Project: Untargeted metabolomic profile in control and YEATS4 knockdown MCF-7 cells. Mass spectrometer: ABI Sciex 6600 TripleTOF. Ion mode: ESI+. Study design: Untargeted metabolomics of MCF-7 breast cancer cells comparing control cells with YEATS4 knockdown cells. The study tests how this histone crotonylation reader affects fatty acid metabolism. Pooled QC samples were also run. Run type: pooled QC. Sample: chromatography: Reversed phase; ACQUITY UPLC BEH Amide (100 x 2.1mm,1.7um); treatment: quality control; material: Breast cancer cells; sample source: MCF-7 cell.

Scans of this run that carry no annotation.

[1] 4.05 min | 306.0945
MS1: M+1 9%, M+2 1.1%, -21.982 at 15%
174.0437|10000

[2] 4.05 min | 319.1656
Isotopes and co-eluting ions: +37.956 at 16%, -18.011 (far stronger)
174.0437|10000

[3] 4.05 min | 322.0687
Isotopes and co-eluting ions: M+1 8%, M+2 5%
76.9275|579;
86.0988|4766;
87.1006|579;
132.1030|1710;
133.1063|1158;
170.0510|4270;
179.0630|579;
181.9765|579;
190.0184|10000;
199.0026|579;
204.0420|579;
221.0275|869;
224.0254|579;
228.0356|579;
236.1066|579;
254.0073|1158;
284.1277|579;
301.1569|579;
304.1715|579

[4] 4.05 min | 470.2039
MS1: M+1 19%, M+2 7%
152.0656|78;
190.0261|78;
256.0294|78;
321.0896|78;
337.1121|78;
339.1096|376;
354.1142|116;
357.1222|288;
375.1379|78;
411.1331|78;
413.6560|155;
429.1418|78;
454.1760|78;
470.2068|10000

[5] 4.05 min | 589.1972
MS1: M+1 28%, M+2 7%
174.0437|852;
306.0937|10000

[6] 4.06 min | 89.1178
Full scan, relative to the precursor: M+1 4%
40.0438|517;
41.0388|1207;
42.0452|1207;
43.0323|10000;
44.0496|1810;
45.0590|1207;
46.0750|1810;
49.9340|517;
51.9147|517;
53.0243|517;
54.0443|517;
57.0024|517;
58.0673|517;
64.9512|517;
66.9794|517;
67.9132|517;
69.0856|517;
70.0385|517;
70.9447|517;
72.0451|1207;
76.0881|517;
76.8993|603;
81.9664|517;
85.0343|517

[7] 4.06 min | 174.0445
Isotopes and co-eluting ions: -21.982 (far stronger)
43.9024|5000;
55.0563|4285;
57.0724|4285;
60.9641|4285;
64.0190|4285;
67.0358|4285;
69.0202|4285;
70.0703|4285;
71.1034|4285;
86.0964|10000;
87.1073|10000;
100.0629|5000;
100.8743|4285;
103.9805|4285;
107.9136|4285;
109.0421|4285;
109.9450|4285;
110.0644|4285;
111.0530|4285;
112.8986|4285;
113.8503|4285;
115.0018|4285;
117.0211|4285;
120.0306|4285;
124.0437|4285;
138.1605|5000;
157.0786|5000;
165.9672|5000

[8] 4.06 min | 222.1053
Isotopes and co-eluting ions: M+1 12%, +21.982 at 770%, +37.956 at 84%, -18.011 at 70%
43.0176|349;
54.9875|349;
68.0499|349;
69.0342|437;
70.0679|349;
81.0364|437;
84.0445|2595;
96.0482|2261;
97.0286|1273;
98.0627|1069;
98.9777|10000;
108.0435|349;
109.0318|437;
126.0585|2351;
138.0598|5254;
144.0718|1870

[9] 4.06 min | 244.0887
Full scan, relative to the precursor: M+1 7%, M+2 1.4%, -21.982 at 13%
54.9875|778;
56.0525|778;
69.0436|778;
70.0656|778;
80.0501|778;
81.0364|1555;
82.9990|1555;
84.0445|1555;
85.0356|778;
85.9439|778;
94.0424|778;
95.0276|1555;
96.0468|778;
97.0355|778;
98.0627|778;
98.9749|5094;
101.0098|2333;
101.9527|1555;
106.0573|778;
108.0479|1555;
109.0318|778;
111.0086|1555;
112.0520|10000;
138.0614|3890;
144.0668|1555;
161.0774|1555;
198.1058|1555;
226.0708|4112

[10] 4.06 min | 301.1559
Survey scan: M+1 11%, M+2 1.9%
56.9663|2145;
72.9593|848;
86.0990|1359;
108.0173|344;
124.0437|1749;
140.0418|1488;
152.0416|751;
153.0275|3159;
170.0531|10000;
188.0632|900;
256.0208|597;
283.1483|370;
284.1282|366;
301.1550|731

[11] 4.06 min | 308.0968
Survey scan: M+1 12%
170.0531|801;
173.0682|534;
174.0439|10000;
175.0466|4526;
176.0484|3540

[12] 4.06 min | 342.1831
56.9674|775;
72.9605|662;
86.0977|383;
124.0469|750;
140.0451|568;
152.0399|424;
153.0275|2988;
170.0531|10000;
171.0368|315;
188.0652|1256;
255.1469|358;
283.1460|1095;
284.1282|1610;
301.1525|8833;
319.1665|1058

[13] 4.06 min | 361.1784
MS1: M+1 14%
56.9652|825;
86.1016|659;
98.9777|2627;
124.0484|419;
140.0401|592;
153.0292|2559;
170.0549|9072;
171.0386|726;
188.0613|919;
230.0757|6235;
248.0892|435;
255.1513|359;
283.1483|1044;
284.1259|1027;
301.1525|10000;
319.1640|852;
320.1264|2223

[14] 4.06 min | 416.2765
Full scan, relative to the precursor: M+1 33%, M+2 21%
98.9749|368;
132.9104|491;
153.0292|368;
170.0531|930;
188.0652|368;
221.1574|368;
230.0757|491;
239.1682|614;
267.1603|1169;
284.1282|368;
285.1739|10000;
301.1550|748;
303.1826|1316;
320.1289|491;
330.1229|368

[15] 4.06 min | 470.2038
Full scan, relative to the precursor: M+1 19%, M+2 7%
112.9269|91;
152.0572|137;
204.0463|91;
239.1660|91;
267.1626|137;
285.1715|353;
309.2570|91;
322.1209|91;
329.1304|91;
338.1016|91;
339.1128|182;
355.1019|91;
357.1201|545;
362.1037|91;
369.0957|91;
375.1249|137;
413.6653|91;
429.1570|91;
470.2075|10000

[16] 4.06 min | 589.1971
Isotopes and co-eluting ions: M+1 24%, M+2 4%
174.0439|671;
306.0918|10000

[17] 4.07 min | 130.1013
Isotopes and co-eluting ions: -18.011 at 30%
43.0545|464;
70.0656|10000

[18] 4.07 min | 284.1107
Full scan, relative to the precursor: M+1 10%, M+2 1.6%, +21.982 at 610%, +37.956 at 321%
135.0332|471;
152.0607|10000

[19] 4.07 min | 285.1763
135.0332|507;
136.0345|411;
152.0624|10000;
153.0640|5474

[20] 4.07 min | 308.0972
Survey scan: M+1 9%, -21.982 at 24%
96.0689|431;
135.0299|646;
152.0607|2340;
153.0657|5420;
174.0439|10000;
175.0447|4099;
176.0465|4187;
226.0180|431;
308.0940|431

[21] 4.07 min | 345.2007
56.9642|1083;
72.9605|542;
82.9977|812;
84.9643|542;
86.0977|3474;
89.1151|542;
98.9875|542;
124.0484|812;
153.0275|1083;
154.0724|1083;
155.0350|812;
156.0428|1083;
168.0905|1941;
170.0531|5610;
173.0701|6050;
191.0837|1354;
196.0894|812;
214.0983|10000;
222.1408|812;
232.1117|1083;
258.1638|812;
267.1626|3005;
285.1786|6069;
286.1667|812;
287.1471|1676;
303.1924|812;
304.1720|7690;
322.1840|1495

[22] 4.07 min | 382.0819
98.9777|667;
99.0952|1666;
139.0407|333;
146.9640|333;
150.0036|333;
153.0223|333;
153.9189|333;
165.1734|333;
170.0549|333;
171.1048|333;
171.2188|333;
172.1026|333;
173.0682|1000;
174.0439|333;
179.0878|333;
188.0632|333;
190.0109|2651;
192.7952|333;
207.2305|333;
208.0182|1333;
214.1044|1000;
217.0096|333;
219.0724|333;
250.0365|10000;
268.0477|1000;
285.1786|667;
304.1794|1000;
324.1496|667

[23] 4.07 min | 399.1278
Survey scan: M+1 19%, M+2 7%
58.0876|328;
111.0471|328;
116.0895|328;
117.1443|328;
136.0624|328;
152.0624|657;
154.0375|328;
154.9371|328;
156.9500|328;
172.9536|328;
177.0324|328;
183.1522|657;
183.8871|328;
184.9483|657;
190.0032|328;
200.9366|328;
202.8096|328;
208.0405|328;
223.9500|328;
226.0159|328;
250.0409|657;
268.0362|657;
285.1976|657;
286.0336|5303;
313.1394|1313;
357.1227|657;
358.0688|657;
399.1262|10000

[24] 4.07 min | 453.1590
152.0659|646;
166.7920|323;
167.0989|323;
181.1058|323;
183.7766|323;
184.0968|646;
190.0090|1293;
199.0822|323;
207.0444|323;
212.2126|323;
222.0340|323;
231.8998|323;
244.0219|323;
247.0940|323;
273.0918|323;
274.0820|323;
275.0671|323;
277.0659|323;
283.7446|323;
286.0384|646;
313.1394|646;
319.1640|646;
321.1128|10000;
322.1285|1293;
337.1255|970;
339.1180|646;
399.1290|1293;
417.1397|646

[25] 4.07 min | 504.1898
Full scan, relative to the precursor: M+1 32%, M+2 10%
86.8963|291;
152.0641|291;
155.8024|145;
161.9203|145;
185.0706|145;
190.0284|145;
199.9239|145;
221.1198|145;
235.0005|145;
243.8704|145;
281.7171|145;
285.0362|145;
289.9808|145;
295.1756|145;
311.7656|145;
316.1858|291;
320.2848|145;
321.1078|582;
337.1023|145;
340.1773|145;
341.0488|145;
362.0342|291;
384.1390|291;
391.0922|291;
403.1259|436;
413.1252|291;
494.1375|291;
504.1913|10000

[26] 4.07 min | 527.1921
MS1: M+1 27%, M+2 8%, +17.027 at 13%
174.0402|2959;
244.0900|879;
306.0893|10000;
330.1051|336;
486.0545|336;
504.1913|717

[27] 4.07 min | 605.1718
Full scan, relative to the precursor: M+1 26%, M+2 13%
306.1016|617;
322.0680|10000

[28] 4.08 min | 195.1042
40.0047|4285;
45.9234|5000;
70.9968|5000;
79.9508|4285;
82.0161|10000;
85.0200|4285;
85.8839|4285;
105.0769|10000;
113.0061|5000;
123.0113|5000;
126.0458|5000;
133.9412|4285;
138.8635|4285;
139.0275|4285;
140.9630|4285;
141.0865|4285;
141.8337|4285;
145.0163|4285;
147.0986|4285;
147.8154|4285;
149.9159|4285;
150.1328|4285;
150.9017|4285;
153.0014|4285;
154.1509|4285;
155.9445|4285;
160.9347|4285;
190.7905|5000

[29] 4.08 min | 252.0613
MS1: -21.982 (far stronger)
56.9652|10000;
67.9803|458;
72.9617|916;
80.9998|458;
81.9982|687;
82.9798|687;
83.9775|1543;
84.9578|916;
95.0851|458;
96.9981|687;
97.9931|458;
100.9957|916;
108.0173|5020;
111.0160|687;
122.0297|1483;
124.0484|8999;
125.0333|458;
126.0301|458;
128.9897|687;
138.0994|916;
138.9943|458;
140.0434|3992;
142.0597|1313;
148.0649|458;
151.0986|458;
152.0451|1145;
170.0531|8989;
188.0651|916

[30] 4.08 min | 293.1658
56.9674|1554;
72.9629|487;
84.9630|325;
86.1003|649;
98.9805|325;
108.0143|487;
111.0145|325;
122.0328|325;
124.0453|2355;
140.0385|1566;
142.0564|487;
143.8661|325;
146.0658|325;
152.0451|487;
153.0240|325;
162.0634|325;
170.0531|10000;
187.0489|325;
188.0651|1252;
190.0051|325;
206.0729|325;
252.0606|325;
252.1721|325;
286.0360|325

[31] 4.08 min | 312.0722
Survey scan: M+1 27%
56.9663|1055;
72.9605|422;
98.9791|844;
124.0453|1055;
125.0302|422;
140.0418|1055;
152.0451|633;
170.0549|10000;
182.9849|422;
188.0671|1843;
198.9870|1381;
206.0749|422;
211.0861|422;
216.9931|422;
230.0864|422

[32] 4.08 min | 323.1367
56.9663|1826;
86.0977|7305;
89.1164|1826;
98.9763|9131;
104.9991|1826;
108.8939|1826;
132.1048|3652;
147.0202|1826;
152.0658|3652;
153.0309|3652;
170.0604|5479;
171.0368|5479;
172.0492|1826;
176.0055|1826;
180.0407|1826;
187.0489|3652;
188.0671|3652;
190.0109|7305;
191.0138|5479;
198.1513|1826;
198.9811|1826;
203.9801|1826;
205.0452|1826;
210.0521|1826;
225.0429|1826;
226.0222|1826;
240.9886|10000;
282.0663|3652

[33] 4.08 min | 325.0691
40.9632|10000;
87.9409|1833;
98.9777|5503;
105.1100|1833;
111.9806|1833;
132.0999|1833;
147.0151|1833;
171.0331|1833;
172.1174|1833;
177.9986|1833;
179.0182|1833;
198.9771|5503;
204.0363|3667;
205.0412|3667;
207.0181|1833;
207.1314|1833;
223.2397|1833;
237.0538|1833;
238.0046|1833;
240.9973|1833;
241.9823|1833;
242.9933|9170;
261.0032|1833;
272.2795|1833;
278.1008|1833;
284.0382|1833;
289.1462|1833;
323.1281|3667

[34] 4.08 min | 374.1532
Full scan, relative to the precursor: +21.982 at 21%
71.0845|405;
72.0821|405;
81.9957|809;
86.0951|405;
93.8721|405;
98.9777|405;
112.9030|405;
120.1261|405;
144.9723|405;
152.0693|809;
156.0200|1214;
157.0821|405;
170.0366|405;
170.9964|405;
182.0072|405;
184.0129|809;
186.0239|405;
188.0728|405;
197.0470|809;
199.0584|809;
200.9824|405;
212.0530|405;
214.9607|1214;
243.0503|10000;
261.0600|1214;
270.0555|809;
314.0652|809;
354.1121|809

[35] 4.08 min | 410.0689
86.1003|865;
127.1004|1860;
132.1048|1442;
149.0258|865;
174.0477|5029;
204.0343|1153;
214.9649|4070;
230.0800|576;
238.0025|865;
243.0525|865;
252.0695|576;
256.0141|576;
256.9729|576;
327.0430|576;
328.0553|10000;
346.0632|865;
351.1142|576;
369.1146|1153

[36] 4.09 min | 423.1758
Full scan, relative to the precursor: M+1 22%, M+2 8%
96.0813|583;
140.0717|9438;
174.0514|583;
190.0167|583;
250.0320|10000;
295.1635|583;
328.0528|874;
337.1255|1165;
369.1227|583

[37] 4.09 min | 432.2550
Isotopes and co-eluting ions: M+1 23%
47.9374|751;
89.0594|751;
140.0734|1126;
152.0624|751;
162.8857|375;
170.0586|1126;
190.0109|375;
194.1577|375;
200.0331|751;
230.0779|375;
232.0839|375;
237.9895|375;
243.0525|751;
244.0329|375;
250.0276|751;
252.0650|375;
261.0668|375;
271.0981|751;
301.0281|751;
301.1525|10000;
302.1484|751;
312.0709|1501;
319.1640|1126;
322.1260|751;
331.0735|1501;
337.1230|1501;
346.1338|751;
391.0894|1126

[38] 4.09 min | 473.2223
45.0354|624;
81.0769|624;
95.8568|624;
118.0877|624;
119.9536|624;
152.0520|624;
167.0826|624;
170.0421|624;
176.0689|624;
190.0865|624;
218.9330|624;
269.1302|624;
270.0624|624;
271.1050|624;
280.9627|624;
281.7949|624;
301.1598|1248;
302.0018|624;
312.9802|624;
331.0505|624;
337.1178|1248;
338.9937|624;
341.1318|624;
341.9915|624;
346.1259|1248;
346.2567|624;
455.2436|1248;
473.2293|10000

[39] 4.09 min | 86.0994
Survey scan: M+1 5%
41.0397|10000;
42.0115|341;
42.9282|341;
43.0563|5850;
44.0515|8716;
54.0019|341;
56.0525|682;
57.0576|341;
65.8855|341;
70.0656|341

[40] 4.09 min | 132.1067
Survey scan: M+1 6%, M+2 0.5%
41.0406|2505;
43.0554|6528;
44.0506|10000;
86.0990|2428

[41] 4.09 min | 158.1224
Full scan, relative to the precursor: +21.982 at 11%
41.0397|517;
42.0361|345;
43.0545|517;
44.0515|1935;
46.0655|689;
56.0504|345;
57.9346|345;
58.0662|2037;
65.0395|345;
67.0565|689;
69.0739|517;
70.0691|345;
71.0762|517;
72.0463|861;
73.0698|345;
82.0670|517;
84.0831|861;
86.0977|7329;
95.0522|517;
98.0975|1276;
98.9749|1038;
102.0606|517;
112.1160|689;
122.0995|345;
130.0645|345;
140.1067|345;
142.0949|345;
158.1230|10000

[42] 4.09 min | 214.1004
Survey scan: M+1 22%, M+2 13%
44.0487|1603;
55.9799|1603;
56.9663|4810;
58.0651|1603;
82.0135|1603;
83.0028|8018;
85.0148|1603;
86.0977|10000;
97.0673|1603;
98.9777|6411;
101.0112|3206;
102.0577|1603;
107.0539|1603;
111.0116|3206;
123.0845|1603;
124.1032|1603;
127.0276|3206;
127.1353|1603;
135.0691|1603;
139.0109|1375;
140.0085|1603;
141.9442|1375;
154.0235|1603;
154.9423|1603;
158.1230|6411;
168.0923|8018;
197.0943|1603;
200.7653|3206

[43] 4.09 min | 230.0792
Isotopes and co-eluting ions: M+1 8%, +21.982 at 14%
56.9663|1427;
98.9777|10000;
124.0469|784;
140.0418|351;
153.0327|611;
170.0512|351

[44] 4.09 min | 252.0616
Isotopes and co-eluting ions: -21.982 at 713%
56.9663|10000;
59.0492|452;
67.9815|452;
71.9533|452;
72.9605|904;
81.0061|452;
82.0033|904;
82.9824|452;
83.9788|1130;
84.9630|452;
96.9967|904;
98.9749|2013;
100.9929|904;
105.9994|452;
108.0158|2352;
122.0328|1130;
124.0453|6367;
125.0349|452;
126.0238|678;
128.9865|1432;
138.0928|678;
140.0434|3191;
142.0597|678;
143.0413|452;
152.0468|1372;
155.1173|678;
170.0549|7837;
188.0671|1130

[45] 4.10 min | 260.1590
57.0353|366;
60.0828|609;
85.0304|7549;
86.1003|676;
98.9777|10000;
103.0440|488;
144.1022|812;
159.0008|366;
170.0549|688;
260.1570|366

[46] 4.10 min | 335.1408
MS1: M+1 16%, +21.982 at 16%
56.9663|602;
67.9815|1243;
132.9979|361;
147.0151|1799;
160.0463|1086;
160.9989|602;
174.0291|361;
176.0409|1530;
186.0297|1602;
190.0206|602;
204.0403|10000;
214.9607|602;
222.0507|602;
290.1172|361;
335.1441|602

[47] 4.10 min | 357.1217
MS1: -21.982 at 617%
57.0438|1300;
74.0715|5200;
86.0990|1300;
86.9880|1300;
98.9777|2600;
121.0907|1300;
124.1189|1300;
140.9146|1300;
147.0151|1300;
154.0514|1300;
170.0476|2600;
170.9265|1300;
173.8326|1300;
176.0409|5200;
179.9841|1300;
186.0316|2600;
190.0264|1300;
192.0349|1300;
204.0423|10000;
207.0383|2600;
210.0195|2600;
226.0158|2600;
228.0338|2600;
253.9943|2600;
310.0756|2600;
337.1204|2600;
339.0973|2600;
357.1201|7524

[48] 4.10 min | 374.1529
131.0151|598;
132.1064|1195;
137.9244|598;
152.0607|598;
152.9388|598;
156.0148|598;
165.1029|598;
170.0604|1195;
175.0131|598;
178.1261|598;
185.9894|598;
193.8445|598;
196.2094|598;
197.0391|1195;
200.9824|598;
202.9657|598;
210.9473|598;
216.9537|598;
219.9510|598;
226.0180|598;
229.0345|1195;
235.0392|598;
243.0547|10000;
243.7497|598;
244.0263|598;
256.0208|598;
354.1200|1792;
357.1068|1195

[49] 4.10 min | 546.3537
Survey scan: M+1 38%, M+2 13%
84.0831|525;
86.0977|2625;
129.1046|7700;
147.1122|263;
197.1713|394;
225.1673|263;
242.1944|2703;
243.0569|263;
243.1796|394;
259.1651|263;
260.2069|3950;
270.1964|263;
287.1542|525;
328.0731|263;
373.2898|1157;
433.2690|394;
480.1947|263;
486.0390|394;
504.1975|263;
505.1921|394;
528.3625|394;
546.3580|10000

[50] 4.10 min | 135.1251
40.0296|626;
42.0461|939;
43.0554|1252;
44.0515|8003;
45.0571|4851;
46.0750|10000;
47.0676|626;
55.0167|313;
58.0769|313;
71.0821|313;
72.0892|626;
80.0312|313;
89.1177|7607;
114.9505|626

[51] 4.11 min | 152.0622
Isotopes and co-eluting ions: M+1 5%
43.0314|378;
55.0323|992;
80.0275|629;
82.0428|378;
107.0364|822;
109.0553|378;
110.0378|4746;
134.0486|378;
135.0331|10000;
152.0606|1903
